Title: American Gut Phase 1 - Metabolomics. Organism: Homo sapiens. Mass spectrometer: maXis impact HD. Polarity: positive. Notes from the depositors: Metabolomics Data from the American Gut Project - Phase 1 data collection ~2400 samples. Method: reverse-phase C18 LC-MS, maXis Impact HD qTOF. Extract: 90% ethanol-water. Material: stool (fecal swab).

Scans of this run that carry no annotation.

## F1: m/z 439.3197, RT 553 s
80.9725 6
87.0426 5
98.9827 100
99.9882 5
100.9864 14
116.9894 5
173.0184 15
174.0249 5
181.0677 4
193.2034 5
258.2229 4
269.1815 5
361.2277 4
395.3393 5
426.1644 4
437.1845 7
437.2326 15
439.3184 30

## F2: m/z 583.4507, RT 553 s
81.0282 7
99.0792 7
101.0938 5
117.0862 11
215.1398 10
233.1776 6
264.2654 7
273.1920 9
282.2762 6
299.2580 6
558.0222 9
562.5264 6
565.5526 6
580.3792 5
580.4967 5
581.4359 68
581.5791 5
583.4571 100

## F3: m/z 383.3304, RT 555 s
95.0818 4
97.0633 10
147.0811 7
149.1330 6
159.1118 4
163.1454 8
175.1074 6
201.1298 5
204.0833 5
247.2486 6
271.2105 4
325.2910 4
328.3200 8
338.3184 4
338.3531 6
339.3518 4
366.3412 6
383.3329 100

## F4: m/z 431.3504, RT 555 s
98.9826 100
149.0908 6
163.1109 7
165.0483 8
165.0900 35
166.0965 7
167.0705 24
179.0672 8
189.0891 6
193.1173 6
203.1096 6
267.1783 9
345.2814 6
414.3088 6
429.2764 7
429.3161 6
429.3771 55
431.3542 62

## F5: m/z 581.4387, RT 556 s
117.0896 1
157.1221 1
175.1409 1
211.1656 1
245.2280 1
263.2362 2
281.2437 1
283.2632 1
296.2555 1
299.2614 1
299.2992 1
558.0185 1
562.4832 1
562.5202 1
563.5219 1
579.4017 1
579.5408 1
581.4403 100

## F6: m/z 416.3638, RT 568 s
121.0633 2
122.0728 1
123.0782 2
124.0847 1
138.0652 1
150.0677 8
151.0742 61
152.0792 9
163.0752 2
164.0828 3
173.0930 2
177.0899 9
191.1071 15
192.1092 2
205.1206 4
206.1286 1
414.2979 2
416.3637 100

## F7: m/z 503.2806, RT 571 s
107.0681 5
117.0916 4
170.8214 9
303.2290 6
315.2450 4
369.3443 8
411.2726 8
441.2607 3
457.2736 14
458.2803 12
458.3656 7
485.3542 4
496.5396 3
500.3469 3
501.3722 12
503.2811 100

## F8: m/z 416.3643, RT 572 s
119.0859 3
123.0793 2
133.1040 1
150.0675 6
151.0750 60
152.0799 8
161.0948 2
164.0820 2
177.0878 4
187.1115 1
191.1049 10
205.1230 7
206.1250 2
321.2525 2
322.2591 2
339.2628 2
414.2978 6
416.3646 100

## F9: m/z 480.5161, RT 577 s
85.1000 9
87.0401 7
95.0859 6
98.9908 8
115.0687 8
145.0839 7
162.1281 6
175.1298 5
199.1687 7
236.0205 8
270.3136 7
272.1775 6
283.1640 7
402.0450 7
435.3607 10
443.3516 6
478.4584 6
480.5153 100

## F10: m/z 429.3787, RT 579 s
83.0837 3
123.1136 3
135.0866 3
162.0611 3
163.1105 6
164.1123 4
165.0905 39
166.0929 8
175.1112 3
177.0902 10
191.1079 9
201.1293 3
205.1218 14
215.1396 3
233.1540 4
427.3018 11
427.3500 4
429.3723 100

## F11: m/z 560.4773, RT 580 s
109.1021 42
124.0818 61
125.0682 49
179.1433 34
186.1710 41
193.0803 41
197.0827 45
262.2525 100
264.2638 46
448.3272 37
473.3960 38
505.2738 37
515.3234 71
543.4323 45
543.4748 82
543.5123 37
544.5026 88
558.4943 36

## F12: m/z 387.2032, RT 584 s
100.0730 3
125.1022 4
186.1340 4
191.1807 4
217.1183 3
247.2342 5
287.2324 4
288.1077 6
300.1391 4
304.3020 4
312.2758 4
341.1954 13
345.1118 5
380.6694 3
385.2575 12
385.2885 17
385.3390 7
387.1994 100

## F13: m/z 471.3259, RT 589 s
117.0923 6
152.0411 5
213.1536 6
254.1087 7
269.1846 4
295.9533 7
317.3150 4
349.2066 4
360.9126 4
364.2021 4
448.8180 8
450.3809 4
454.2204 4
468.3651 4
468.4252 4
468.5442 8
469.3641 5
471.3283 100

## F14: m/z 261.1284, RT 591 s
232.1047 6
242.8929 8
261.1278 100

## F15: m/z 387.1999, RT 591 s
81.0714 9
113.0961 7
119.0836 4
128.0320 5
322.3218 4
327.2710 6
341.1953 6
342.1959 6
342.9091 8
371.2151 6
372.2330 5
384.8167 5
385.1353 4
385.2559 51
385.3040 8
387.1976 100

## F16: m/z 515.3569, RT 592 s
181.9437 8
198.8808 6
256.2641 11
257.2668 5
279.2263 10
283.2593 6
318.0036 6
391.1927 6
469.3064 14
475.4167 8
499.1379 5
512.3771 4
512.4240 6
512.5002 20
513.3532 5
513.4125 5
513.5021 7
515.3539 100

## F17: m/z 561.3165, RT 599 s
99.0821 6
119.0831 10
124.0843 19
157.1180 7
176.1333 7
264.2627 24
282.2800 11
310.3137 16
445.2733 7
515.3231 11
528.5119 7
538.3551 7
546.5169 19
558.4484 7
559.3791 100
559.5034 11
559.7984 8
561.3235 86

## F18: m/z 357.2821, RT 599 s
81.0684 13
119.0831 8
121.1009 18
131.0867 10
148.1221 8
149.1298 10
159.1187 28
161.1303 8
163.1497 10
172.1242 8
177.1646 7
199.1504 7
209.1440 7
215.1738 11
223.1667 10
261.1863 13
355.2633 32
357.2771 100

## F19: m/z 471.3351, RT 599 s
81.0679 5
121.0973 5
274.7935 4
282.1879 5
287.2364 4
302.9880 4
331.2036 4
359.2048 6
371.1647 4
396.3656 5
413.3713 4
428.2703 6
430.4084 9
444.0332 5
468.2564 4
468.3506 9
469.3911 4
471.3300 100

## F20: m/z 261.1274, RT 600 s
87.0434 8
173.1347 11
189.0872 9
261.1303 100

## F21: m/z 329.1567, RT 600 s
88.0733 9
101.0603 6
107.0850 7
226.1245 8
281.0416 6
283.1473 9
283.1761 10
323.3656 7
327.0049 6
327.3080 5
329.1561 100

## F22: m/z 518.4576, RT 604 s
163.1099 5
226.0587 8
254.2354 7
278.2531 10
299.0497 5
307.1090 5
344.9843 10
411.2825 10
437.2358 9
449.2024 9
479.3272 19
480.3412 6
501.2665 6
515.1102 11
515.1545 7
515.3531 100
516.3551 46
516.4175 7

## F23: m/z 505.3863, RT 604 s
131.0655 6
164.0817 12
165.0899 48
168.0751 4
169.1922 4
270.2809 5
284.2943 5
288.9048 4
345.2431 5
430.3841 31
431.3928 16
442.2794 4
446.3710 7
457.2887 9
472.4033 14
473.3901 15
474.3971 6
503.2800 100

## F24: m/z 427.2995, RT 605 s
139.0724 6
150.0647 6
155.0457 7
163.1098 10
165.0883 34
166.0979 9
177.0916 8
189.0913 6
191.1077 23
205.1221 18
243.1997 7
261.1978 7
331.2599 6
411.3674 6
424.4496 65
425.2017 6
425.4547 75
427.3008 100

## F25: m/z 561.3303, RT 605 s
87.0540 10
124.0830 10
168.0792 4
198.8235 5
264.2148 5
265.2659 6
282.2779 4
310.3081 7
457.2695 8
515.3141 13
516.3223 9
541.4111 3
558.4526 4
559.2672 5
559.3810 92
559.4611 11
559.5206 31
561.3255 100

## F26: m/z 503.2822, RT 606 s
83.0823 6
165.0904 7
187.0719 11
205.1220 10
209.1198 7
399.2367 9
412.2842 8
430.3789 31
442.3542 7
457.2816 15
458.2796 7
472.3933 34
473.3906 7
500.4942 8
501.2606 8
501.3060 17
501.3414 12
503.2811 100

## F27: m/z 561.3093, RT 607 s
87.0534 15
95.0862 6
109.0959 5
121.1029 7
255.2410 6
280.2678 6
282.2760 7
308.2837 5
310.3037 5
417.3674 5
473.2735 8
515.3111 8
515.3357 7
516.3173 7
546.5088 7
558.4064 5
559.3813 100
559.5217 27

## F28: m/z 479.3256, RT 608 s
98.9837 18
116.9896 5
151.0738 4
155.1419 4
159.1180 4
167.0965 5
249.1668 5
267.1184 4
267.1699 7
311.1424 12
313.0893 4
349.0566 5
359.9995 3
360.2421 4
431.3445 4
436.3701 4
477.2784 6
479.3218 100

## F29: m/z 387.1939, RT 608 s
86.0979 4
97.1001 3
153.0845 4
155.0709 4
226.1517 4
283.1557 4
286.2405 3
295.7366 3
299.1638 4
318.1685 2
339.3437 3
341.1914 10
368.1182 3
371.2298 4
372.2325 4
385.2581 28
385.2994 12
387.1977 100

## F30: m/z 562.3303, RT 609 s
167.0718 7
208.1700 8
262.2511 9
282.2755 14
283.1980 9
283.2805 10
310.3105 15
333.2584 9
515.3111 11
546.5153 9
547.5222 8
558.2627 9
559.3818 100
559.5134 19
559.8757 7
560.3802 29
560.5268 23
562.3237 58

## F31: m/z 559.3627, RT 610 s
81.0658 30
87.0413 100
107.0865 34
124.0865 94
142.0464 39
145.0904 31
205.1188 31
218.1175 27
235.0356 34
245.1543 30
273.2943 38
395.2504 34
401.2167 31
515.3215 87
553.7231 30
556.4037 35
556.8198 30
557.4106 87

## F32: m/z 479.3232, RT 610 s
83.0896 9
95.0850 5
98.9834 38
134.0941 9
212.1010 5
253.1169 10
267.1647 5
270.3133 5
311.1197 8
311.1454 10
330.8390 6
420.2362 7
436.3691 7
437.3833 6
476.4676 6
477.2359 6
477.2797 5
479.3200 100

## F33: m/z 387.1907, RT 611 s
105.0725 4
133.1059 7
135.1182 5
149.1286 3
170.9818 3
177.0824 3
211.0625 4
217.1946 7
235.0607 4
283.1516 4
338.3450 3
341.1923 19
371.2244 4
384.7989 3
385.2537 46
385.3170 4
385.3470 3
387.1965 100

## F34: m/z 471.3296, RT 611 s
89.0565 7
175.1276 7
179.0836 6
223.1383 9
286.3074 6
336.9765 5
381.3197 5
383.2598 6
396.1689 10
411.1686 5
427.2598 5
468.3695 6
469.2031 7
469.3099 7
469.3976 6
469.4865 6
469.5479 6
471.3257 100

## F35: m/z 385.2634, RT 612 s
81.0717 20
139.1135 11
149.0913 18
209.0784 11
273.1075 12
283.1498 11
297.9600 15
338.3498 18
341.1961 33
380.7600 11
382.6721 15
383.2736 100
383.4426 11

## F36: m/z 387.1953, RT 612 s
85.0532 4
122.0588 3
139.1093 3
193.0420 3
208.1675 3
254.0273 3
256.8879 4
296.3313 2
326.2898 2
327.2590 3
339.3309 2
340.3522 3
341.1914 7
384.2835 3
385.2521 28
385.3044 7
385.3625 2
387.1965 100

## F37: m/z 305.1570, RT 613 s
98.0591 5
142.9324 6
175.0571 5
194.1548 8
245.0784 4
271.1380 6
303.1911 4
303.2998 4
305.1576 100

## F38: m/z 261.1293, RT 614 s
171.0375 7
202.0809 5
205.0560 6
261.1307 100

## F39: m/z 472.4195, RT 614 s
134.0918 13
159.1214 16
163.1475 25
173.1330 15
207.1059 20
215.1746 13
286.2619 15
334.7877 23
358.4030 23
382.8872 16
396.3863 23
411.3565 17
413.3846 25
426.2918 19
454.4224 20
470.3022 25
470.3953 21
472.4133 100

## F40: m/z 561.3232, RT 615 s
124.0834 7
183.0628 3
243.2192 5
262.2479 4
282.2789 4
295.1714 4
304.2339 4
457.2665 6
477.2616 3
515.3175 7
516.3154 4
558.2119 4
558.3995 4
559.2277 6
559.2855 4
559.3809 77
559.5114 15
561.3257 100

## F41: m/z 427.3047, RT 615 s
97.0995 4
121.0996 7
127.0340 8
154.1289 6
162.0720 5
163.0760 7
165.0874 5
176.0812 4
279.1158 4
313.2996 5
327.0987 7
366.1593 5
381.2445 6
387.3552 3
408.3257 5
409.2206 6
425.2968 4
427.3046 100

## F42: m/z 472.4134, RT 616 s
98.9823 29
151.1501 15
153.0567 17
165.0856 13
171.1199 14
233.1678 13
267.1748 17
274.0733 14
393.3581 21
395.3726 16
396.3790 18
455.3102 19
455.4064 17
469.3556 23
469.4131 13
470.3316 13
470.4024 24
472.4166 100

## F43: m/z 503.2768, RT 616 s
243.2146 37
253.0500 54
415.2232 23
418.9702 21
428.2169 23
457.2778 76
458.2615 41
487.2826 36
500.4160 22
501.2968 67
501.3292 100

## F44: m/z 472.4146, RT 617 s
119.0883 15
127.0983 13
147.1110 8
161.1307 12
173.1380 9
177.1261 7
208.0403 8
213.1729 8
285.2433 13
317.2394 8
349.1985 9
395.3619 8
411.3081 9
413.3148 12
452.3589 10
454.4070 22
470.4022 24
472.4171 100

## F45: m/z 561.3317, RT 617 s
103.0378 5
124.0710 7
124.0876 5
165.0707 5
177.1030 6
189.1606 6
265.2670 5
319.0101 6
417.3951 5
457.2744 7
515.1718 7
515.3071 5
558.9200 4
559.2408 5
559.2755 6
559.3822 100
559.5249 13
561.3268 71

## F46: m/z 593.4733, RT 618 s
133.0844 7
179.0943 9
222.1338 7
297.0885 6
310.3146 5
479.3201 5
552.7067 8
579.4644 4
590.3564 10
590.4684 8
590.8427 9
591.3490 11
593.4794 100

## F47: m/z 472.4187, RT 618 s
98.9812 32
139.9750 8
147.1077 9
159.1158 13
199.1861 17
316.2335 8
327.2984 7
331.2041 7
339.1398 7
355.2085 11
363.0544 7
395.3637 7
413.3979 20
431.4205 8
468.5399 7
470.0499 13
470.3161 10
472.4164 100

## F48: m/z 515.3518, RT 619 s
93.0131 3
257.2697 4
267.2579 5
290.2791 3
311.3118 3
330.1272 4
411.3595 3
469.3116 4
470.3127 5
512.3712 4
512.4565 3
512.5043 12
513.3441 3
513.3873 6
515.3502 100

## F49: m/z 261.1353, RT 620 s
124.0859 65
188.1045 97
207.1384 62
231.0325 100
244.1205 71

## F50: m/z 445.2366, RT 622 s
139.0747 5
188.0411 5
193.0841 6
227.0865 6
231.1715 5
300.1464 6
321.1311 8
341.1917 10
357.1888 5
359.1971 5
362.1560 4
365.2201 5
399.2343 12
401.2393 5
443.2675 11
443.2958 17
443.3358 14
445.2403 100

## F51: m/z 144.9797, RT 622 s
121.9645 100
123.9621 4
123.9944 3
131.9600 24
144.9836 31

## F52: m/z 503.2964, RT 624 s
185.1317 24
338.3323 17
345.1597 14
411.2882 37
457.2323 13
457.2760 50
458.2963 20
476.5201 14
484.4067 16
501.2699 32
501.3341 100
501.3821 51

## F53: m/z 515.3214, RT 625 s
115.9626 52
172.1362 48
256.2680 43
274.7993 50
283.2595 55
336.7984 48
353.2320 52
378.1498 62
423.3289 45
430.9834 45
467.2028 55
469.3063 64
471.3214 48
512.3928 64
513.3365 100
513.4368 40
513.4916 62

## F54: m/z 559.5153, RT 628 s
123.0514 4
189.1616 4
283.2596 4
300.0832 5
360.9865 4
377.2394 3
401.2136 4
411.2663 4
457.2755 5
461.0387 4
515.3160 7
516.3311 4
556.4565 3
556.5493 4
557.3506 4
557.4313 5
557.8981 4
559.5207 100

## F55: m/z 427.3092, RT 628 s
138.0987 36
156.0688 33
165.0885 100
177.0891 42
256.9369 39
305.1838 54
382.2602 32
385.3784 38
425.3166 32
425.3709 41

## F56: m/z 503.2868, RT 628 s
97.1014 24
233.1815 25
389.7974 30
400.2339 32
443.3340 20
457.2872 99
458.2873 57
494.5719 36
501.2753 22
501.3660 100
501.4455 23

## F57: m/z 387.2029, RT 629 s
91.0541 4
109.1032 8
119.0874 7
196.1689 5
205.1359 5
224.0303 5
229.0780 4
285.1291 5
301.0650 6
303.0999 4
319.1465 4
341.1900 22
342.1915 5
342.2172 7
351.3275 7
385.2491 30
387.1985 100

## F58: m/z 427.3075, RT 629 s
149.1034 6
165.0947 4
190.8918 4
203.1849 4
230.2209 3
365.9576 6
381.3216 3
424.4916 5
425.3470 6
425.3903 3
425.6899 3
427.3056 100

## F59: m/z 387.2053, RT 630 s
132.9870 2
341.1873 13
343.2114 2
355.0772 3
366.9950 2
371.2259 2
384.6522 3
385.2559 24
387.1996 100

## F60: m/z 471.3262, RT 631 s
301.2377 4
362.9598 5
401.2678 2
403.1700 3
415.2001 4
434.9586 3
440.7088 3
468.5609 5
469.2431 3
469.3033 3
469.3603 3
471.3275 100
